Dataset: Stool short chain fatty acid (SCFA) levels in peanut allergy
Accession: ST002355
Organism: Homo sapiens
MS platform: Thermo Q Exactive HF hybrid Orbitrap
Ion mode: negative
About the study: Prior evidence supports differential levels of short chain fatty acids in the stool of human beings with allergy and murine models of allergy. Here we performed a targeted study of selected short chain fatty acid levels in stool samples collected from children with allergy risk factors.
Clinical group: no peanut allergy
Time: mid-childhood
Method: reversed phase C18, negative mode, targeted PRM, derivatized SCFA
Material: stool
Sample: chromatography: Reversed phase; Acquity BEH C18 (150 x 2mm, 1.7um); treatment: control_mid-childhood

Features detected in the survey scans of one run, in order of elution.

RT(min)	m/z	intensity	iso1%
8.55	333.899	7.2e3	-
8.55	209.919	6.3e3	-
8.55	256.847	6.2e3	-
8.55	305.918	5.6e3	-
8.56	168.836	1.2e4	-
8.56	186.998	7.5e3	-
8.56	382.999	6.7e3	-
8.56	365.008	5.8e3	-
8.57	355.004	7.4e3	-
8.57	324.859	6.4e3	-
8.57	196.885	5.8e3	-
8.57	369.240	1.7e4	-
8.57	301.032	9.2e3	-
8.57	162.998	6.2e3	-
8.57	287.906	9.8e3	-
8.57	327.048	6.3e3	-
8.58	247.084	8.6e3	-
8.58	380.238	7.4e3	-
8.58	231.009	9.2e3	-
8.58	385.031	7.1e3	-
8.58	293.090	5.6e3	-
8.59	281.026	1.1e4	-
8.59	183.007	7.9e3	-
8.59	362.942	7.4e3	-
8.59	202.997	6.5e3	-
8.60	207.878	7.1e3	-
8.60	216.013	7.7e3	-
8.60	352.873	6.5e3	-
8.60	164.996	6.5e3	-
8.60	314.874	5.6e3	-
8.61	294.074	1.9e4	-
8.61	340.079	9.2e3	-
8.61	290.040	7.0e3	-
8.61	186.888	5.6e3	-
8.61	218.989	2.0e4	-
8.61	403.022	6.2e3	-
8.62	166.907	8.0e3	-
8.62	161.893	7.1e3	-
8.63	223.201	2.6e4	-
8.63	217.029	6.8e3	-
